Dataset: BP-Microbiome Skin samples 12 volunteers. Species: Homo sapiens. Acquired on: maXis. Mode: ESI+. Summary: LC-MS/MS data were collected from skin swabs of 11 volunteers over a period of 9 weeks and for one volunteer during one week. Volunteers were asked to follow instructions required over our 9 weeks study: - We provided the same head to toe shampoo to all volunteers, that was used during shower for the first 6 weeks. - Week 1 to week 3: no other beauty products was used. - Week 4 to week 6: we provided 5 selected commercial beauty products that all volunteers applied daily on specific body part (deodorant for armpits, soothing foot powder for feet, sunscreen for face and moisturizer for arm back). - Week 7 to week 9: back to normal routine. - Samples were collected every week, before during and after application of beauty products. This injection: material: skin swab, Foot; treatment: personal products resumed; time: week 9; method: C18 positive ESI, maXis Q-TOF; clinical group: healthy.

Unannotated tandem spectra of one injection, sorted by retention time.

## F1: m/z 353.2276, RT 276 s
103.078|579 121.063|447 127.074|456 128.945|342 145.097|386 154.104|648 158.971|359 179.101|368 207.107|386 213.141|535 236.047|368 273.146|333 291.186|342 297.176|324 299.164|552 303.193|552 319.215|447 335.186|342 337.173|350 351.214|999 351.257|535 353.223|324.

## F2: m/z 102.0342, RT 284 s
97.029|999 99.852|344.

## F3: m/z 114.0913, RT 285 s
92.775|13 114.092|999.

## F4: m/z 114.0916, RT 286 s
113.027|185 114.065|128 114.092|999.

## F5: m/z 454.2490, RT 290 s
97.065|526 112.993|526 121.065|526 204.959|437 215.120|446 217.078|482 266.151|544 268.126|410 274.189|428 280.176|535 281.182|437 289.222|616 332.216|392 375.218|446 387.199|464 393.223|410 408.972|482 422.266|419 437.239|419 437.273|437 452.159|518 454.254|999.

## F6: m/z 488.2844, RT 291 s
127.078|435 135.117|435 141.090|435 145.097|465 171.100|458 181.048|389 189.159|420 203.057|397 207.133|679 211.094|381 221.138|389 245.136|999 258.092|663 278.292|412 301.137|366 302.176|404 339.711|404 369.246|503 435.263|389 451.311|374 453.241|458 455.126|511.

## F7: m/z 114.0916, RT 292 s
103.508|17 114.091|999.

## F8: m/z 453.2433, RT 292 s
140.068|528 143.113|439 154.131|366 195.097|503 219.147|544 226.111|463 245.071|593 287.197|487 321.203|390 323.001|479 333.256|479 342.898|528 357.965|398 358.921|414 376.161|544 409.229|374 416.232|414 428.286|430 433.249|528 437.439|398 451.334|674 453.239|999.

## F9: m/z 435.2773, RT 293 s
80.945|400 97.114|547 107.088|591 147.081|391 199.118|504 209.109|469 213.118|487 221.150|478 227.126|400 229.074|382 242.058|487 291.084|452 321.168|417 321.204|443 335.161|382 377.238|460 395.002|443 397.238|348 413.091|434 433.138|356 433.245|400 435.282|999.

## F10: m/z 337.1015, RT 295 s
127.112|300 167.129|378 195.075|243 243.204|514 260.082|228 274.143|342 291.074|257 295.134|428 296.892|450 310.173|335 317.211|435 321.175|86 323.234|221 324.959|264 333.739|136 335.314|478 337.099|999.

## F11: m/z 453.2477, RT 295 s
95.083|378 121.036|360 139.034|305 140.069|286 141.095|286 143.078|432 147.079|286 226.919|286 233.184|335 239.052|323 245.139|323 257.128|353 263.079|299 297.070|286 331.112|353 339.085|347 345.211|366 350.881|286 373.240|305 438.154|286 451.268|585 453.249|999.

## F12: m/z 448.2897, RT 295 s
109.066|477 118.089|522 125.098|614 135.084|486 154.084|522 167.106|632 169.083|458 169.127|550 175.067|559 181.166|477 193.172|596 227.129|458 245.142|477 267.108|733 271.139|651 290.210|495 326.146|495 329.948|578 340.782|513 363.190|477 394.240|495 413.260|999.

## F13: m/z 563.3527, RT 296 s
93.072|719 140.076|839 143.109|653 159.114|639 195.111|733 229.137|866 233.154|826 238.153|653 250.151|653 252.094|666 309.183|706 354.188|679 372.270|946 447.273|653 480.143|706 488.205|786 511.357|679 529.327|759 530.389|919 546.301|679 561.247|679 561.335|999.

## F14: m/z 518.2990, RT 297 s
144.112|738 155.105|666 173.076|749 177.058|999 208.147|749 225.147|714 251.035|642 300.141|619 300.172|701 307.187|844 387.312|654 389.180|630 395.979|630 405.289|619 419.259|642 454.219|678 457.262|761 483.250|701 498.487|654 502.094|630 507.503|690 515.343|630.

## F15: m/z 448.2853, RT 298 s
122.104|929 129.096|703 155.958|591 165.128|703 177.111|661 180.119|718 193.119|577 195.102|633 233.148|577 234.985|619 283.158|971 297.121|830 307.236|718 320.203|633 351.238|774 362.913|535 366.276|732 366.843|689 409.221|774 410.803|689 411.302|999 413.256|647.

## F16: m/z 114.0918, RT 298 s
81.033|254 114.092|999.

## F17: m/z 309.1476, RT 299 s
107.048|333 149.089|260 151.108|343 153.091|359 161.057|312 163.080|286 165.120|281 170.073|281 176.049|297 199.141|281 213.085|370 232.138|291 235.076|531 245.062|270 253.121|265 255.105|297 267.102|317 275.207|312 277.129|312 291.194|479 307.194|307 309.145|999.

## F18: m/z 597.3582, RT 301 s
125.027|470 161.096|453 166.133|529 183.098|537 190.114|462 210.137|453 250.163|428 254.052|655 270.874|537 278.216|428 307.194|445 373.199|403 401.218|420 403.239|445 410.243|512 423.192|655 529.958|437 545.349|470 559.318|428 594.377|672 595.340|705 597.354|999.

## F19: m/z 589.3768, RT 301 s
117.091|434 133.086|410 151.096|534 155.108|480 160.096|410 171.101|612 181.137|472 209.155|759 227.130|999 228.134|441 229.144|496 294.243|534 295.223|449 305.170|426 343.263|426 344.111|418 383.242|434 399.239|542 485.249|488 492.161|534 539.363|550 571.332|519.

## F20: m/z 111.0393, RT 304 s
74.984|234 88.025|460 90.861|78 94.897|337 96.010|324 97.030|999 97.114|175 98.897|104 100.005|428 100.055|65.

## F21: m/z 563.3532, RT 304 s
143.106|740 241.133|863 245.143|629 267.154|654 295.202|592 319.137|876 337.111|777 337.198|777 379.241|604 385.226|592 396.842|592 427.114|728 445.244|999 453.322|851 460.652|617 498.280|604 499.354|654 503.306|617 510.014|679 525.287|801 561.252|604 563.352|900.

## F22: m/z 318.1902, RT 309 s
107.053|93 113.059|999 114.059|87 137.128|130 141.128|104 152.141|100 163.152|95 171.100|93 189.112|234 207.113|112 208.179|104 229.141|104 237.126|135 237.184|104 258.175|100 263.227|83 276.012|83 298.164|122 299.257|95 299.288|156 301.159|184 302.273|87.

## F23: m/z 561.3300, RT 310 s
125.074|546 175.091|577 193.119|577 193.153|515 207.102|536 218.888|608 220.937|515 226.064|577 229.195|525 249.149|917 286.910|608 315.211|546 317.130|577 320.235|577 391.187|577 420.240|505 445.001|628 453.152|731 463.258|505 489.277|556 547.319|577 559.431|999.

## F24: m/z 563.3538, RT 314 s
143.085|383 151.081|383 153.089|297 245.138|302 247.201|297 263.118|297 267.115|362 284.163|286 288.205|346 296.183|265 301.217|297 311.175|308 325.988|302 331.184|265 368.246|270 387.234|486 495.997|346 511.290|324 527.353|427 537.873|281 561.298|281 561.338|999.

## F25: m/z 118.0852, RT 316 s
101.066|137 118.088|999.

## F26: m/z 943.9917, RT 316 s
140.072|202 167.072|236 184.092|166 189.137|196 195.144|206 229.087|193 349.011|179 366.178|166 369.124|202 417.226|186 463.177|189 471.298|159 501.315|159 502.264|239 506.348|179 583.230|173 593.225|163 643.271|169 658.297|169 737.393|179 807.215|159 943.992|999.

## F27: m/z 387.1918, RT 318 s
101.096|325 175.016|538 183.066|545 184.073|363 227.099|379 248.237|340 251.130|265 257.151|340 261.113|522 262.921|303 275.070|409 279.195|325 284.253|500 324.196|500 331.125|999 343.179|416 345.015|409 354.241|371 371.251|371 385.195|416 385.273|288 387.191|590.

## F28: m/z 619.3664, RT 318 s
99.047|707 117.089|379 122.075|460 125.105|365 142.826|547 143.107|416 181.083|408 209.109|357 227.129|569 233.075|795 333.177|372 422.252|430 429.237|408 475.160|401 500.261|416 505.235|408 579.109|401 585.287|401 586.322|627 587.352|423 617.331|394 619.368|999.

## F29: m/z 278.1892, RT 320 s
91.051|452 105.067|282 142.950|316 194.994|452 201.056|265 218.107|435 219.174|393 231.122|350 233.118|452 233.139|230 259.182|700 278.193|999.

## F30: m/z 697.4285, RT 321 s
97.063|381 123.037|381 126.052|381 140.067|381 159.114|412 167.055|526 231.134|435 242.151|381 250.249|602 297.146|450 303.124|427 320.143|458 367.202|412 367.270|480 389.157|503 437.192|999 438.201|656 439.225|435 578.067|435 581.374|389 645.441|458 695.430|511.

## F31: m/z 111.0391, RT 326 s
79.015|971 88.020|721 99.014|999.

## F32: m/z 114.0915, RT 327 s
112.841|19 113.107|146 114.059|168 114.092|999.

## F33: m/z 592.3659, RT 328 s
123.081|771 126.101|658 133.987|847 137.060|670 143.109|885 178.124|759 181.126|645 201.104|860 211.170|759 213.124|658 227.127|683 233.063|873 306.856|696 352.227|708 365.231|784 370.226|734 376.162|670 469.294|759 540.352|746 557.332|873 558.369|721 590.439|999.

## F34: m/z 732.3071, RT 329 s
139.071|217 175.075|195 177.059|999 232.172|149 245.140|174 247.064|146 271.169|161 307.149|168 327.154|223 331.152|168 353.134|161 366.836|161 393.302|158 399.202|155 454.243|164 473.251|152 493.314|164 495.895|161 549.079|155 549.438|152 675.437|205 729.452|267.

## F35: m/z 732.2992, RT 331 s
97.065|647 123.119|629 153.094|537 177.055|999 193.100|574 197.101|472 203.102|601 242.170|490 243.117|509 276.957|546 338.108|537 368.196|537 376.227|574 521.231|592 529.323|500 537.053|490 545.349|500 554.121|629 577.316|564 591.178|537 606.776|564 713.417|897.

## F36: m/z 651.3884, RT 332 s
121.102|216 161.116|238 173.096|227 175.117|220 183.117|230 194.093|209 245.065|212 291.257|216 306.247|260 308.294|238 326.196|388 327.184|263 331.271|223 337.106|999 338.110|384 345.315|209 353.132|249 461.335|296 472.365|216 541.054|245 648.403|216 649.372|216.

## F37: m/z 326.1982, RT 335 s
95.049|902 99.085|527 105.031|597 106.913|375 113.093|902 145.013|680 149.055|416 163.116|527 175.114|819 176.155|763 183.179|999 207.059|458 235.165|680 261.733|527 284.257|569 291.195|694 292.239|638 308.289|583 309.250|652 310.205|583 312.253|333.

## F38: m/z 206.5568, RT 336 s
105.032|999 105.048|458 160.990|305 178.999|420 179.010|183 179.020|389 188.127|343 195.045|907 195.825|76 196.000|130 197.006|480 197.093|130 197.168|130 204.055|618.

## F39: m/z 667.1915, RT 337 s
135.068|169 149.062|219 203.150|209 220.140|159 220.991|194 331.709|215 337.104|269 352.671|212 353.041|206 353.079|999 353.157|181 353.190|197 354.077|319 354.132|212 355.081|549 373.065|162 417.072|172 426.211|169 485.271|209 553.237|194 633.402|275 664.430|259.

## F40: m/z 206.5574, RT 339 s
105.031|711 135.966|915 187.114|491 194.104|728 196.122|999 197.177|119.

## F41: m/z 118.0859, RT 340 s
98.956|129 113.872|207 118.088|999.

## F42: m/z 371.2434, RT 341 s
93.072|315 107.049|456 113.061|448 127.108|464 162.011|299 183.138|433 229.147|401 255.231|999 256.110|385 268.262|692 291.193|322 293.249|456 294.155|370 335.219|370 337.205|440 337.301|456 349.167|440 349.877|472 353.070|606 353.306|330 355.207|322 360.207|456.

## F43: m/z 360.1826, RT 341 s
151.062|530 163.076|999 163.101|88 172.938|407 183.136|336 209.132|389 210.154|380 231.101|486 243.006|566 255.232|477 264.199|345 271.228|300 276.200|380 309.250|416 327.253|345 328.228|389 331.213|248 341.128|442.

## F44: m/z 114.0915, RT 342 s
80.036|53 114.092|999.

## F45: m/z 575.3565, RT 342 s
145.097|421 189.115|999 195.100|473 196.181|430 211.126|473 217.111|622 281.141|508 313.198|438 335.157|614 337.108|833 373.118|438 389.231|508 399.245|526 407.128|596 411.254|482 486.923|482 521.315|605 523.352|639 557.378|456 573.192|491 573.335|508 575.350|438.

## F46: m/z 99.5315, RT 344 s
74.977|749 79.015|846 87.007|999 88.020|860.

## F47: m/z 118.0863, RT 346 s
99.945|87 118.086|999.

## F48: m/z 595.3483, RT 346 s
139.111|599 143.102|454 161.094|500 199.076|472 265.133|418 267.154|500 291.196|581 337.118|436 361.234|563 367.258|409 379.194|436 393.242|500 397.245|500 523.302|500 530.086|400 539.344|445 545.395|599 559.364|400 574.873|518 592.365|654 593.348|999 595.342|400.

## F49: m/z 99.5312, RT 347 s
79.019|999 82.098|74 97.028|641.

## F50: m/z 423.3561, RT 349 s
96.922|287 137.130|158 143.106|316 193.153|237 223.073|221 240.160|191 248.722|279 259.121|291 259.153|208 265.182|183 272.106|162 281.175|187 306.933|183 307.197|258 320.293|999 321.296|320 398.848|379 399.158|166 409.229|166 420.860|216 421.288|166 423.352|591.

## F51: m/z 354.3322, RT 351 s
77.008|372 114.099|365 149.133|262 151.111|324 155.021|331 195.125|338 212.101|344 213.139|434 230.141|262 264.241|303 282.236|317 286.130|296 293.276|351 296.895|379 301.217|303 311.961|282 315.189|262 319.190|234 321.244|365 323.044|282 326.907|379 354.335|999.

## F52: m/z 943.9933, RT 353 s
206.899|252 233.097|207 289.144|220 311.182|248 325.138|207 353.190|198 357.139|216 405.214|211 410.279|234 419.243|207 444.699|266 454.283|347 505.159|203 520.115|230 541.248|203 642.283|230 714.358|207 806.933|225 881.157|198 890.446|243 895.484|239 943.995|999.

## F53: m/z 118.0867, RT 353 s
88.187|168 118.085|999.

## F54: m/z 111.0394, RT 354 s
87.003|303 88.525|80 90.524|308 98.514|377 99.014|354 99.515|320 99.531|999 100.688|114 108.347|177 108.537|445.

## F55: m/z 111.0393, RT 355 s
90.526|999 98.512|624 99.014|321 100.110|152 108.537|464.

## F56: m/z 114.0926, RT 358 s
85.170|53 96.082|331 100.994|231 114.091|999.

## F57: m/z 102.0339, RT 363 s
88.022|999 97.029|909.

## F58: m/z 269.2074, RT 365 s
120.089|150 133.068|213 135.001|242 141.125|268 141.946|88 175.033|209 179.141|46 184.880|213 192.178|238 223.203|167 232.923|167 269.208|999.

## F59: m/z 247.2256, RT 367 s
89.060|330 89.886|118 107.071|999 138.959|287 150.132|375 160.124|478 193.119|507 205.010|110 213.249|338 225.135|162.

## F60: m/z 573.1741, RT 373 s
133.100|81 141.066|77 145.099|106 193.086|90 224.119|93 231.839|77 241.172|106 243.164|82 243.214|93 291.210|75 311.228|78 323.198|94 345.277|85 357.356|77 367.262|84 381.172|106 471.294|96 494.064|78 535.354|97 555.412|78 559.332|85 573.171|999.

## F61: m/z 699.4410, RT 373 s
85.063|237 127.078|210 167.155|295 185.102|194 215.125|225 247.126|249 285.172|214 291.681|260 295.170|202 328.311|288 331.235|206 351.693|225 401.190|187 416.260|237 442.275|194 455.343|190 460.221|218 483.333|214 605.601|206 684.410|214 685.414|194 699.444|999.

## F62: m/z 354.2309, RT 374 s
80.949|346 98.972|425 107.073|603 108.078|594 123.119|574 133.098|554 144.031|396 175.130|435 179.176|445 187.025|396 195.141|692 209.161|317 211.205|504 213.165|574 255.134|999 256.142|435 275.249|445 278.170|465 283.256|524 296.851|317 319.187|435 337.210|406.

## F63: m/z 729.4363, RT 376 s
97.100|181 148.990|344 168.094|104 198.085|113 285.171|135 303.200|107 347.212|107 354.238|128 359.184|999 360.191|211 361.183|111 381.169|257 393.158|337 395.180|130 404.406|107 411.172|178 415.280|105 501.158|124 677.452|124 695.389|105 711.342|159 714.497|135.
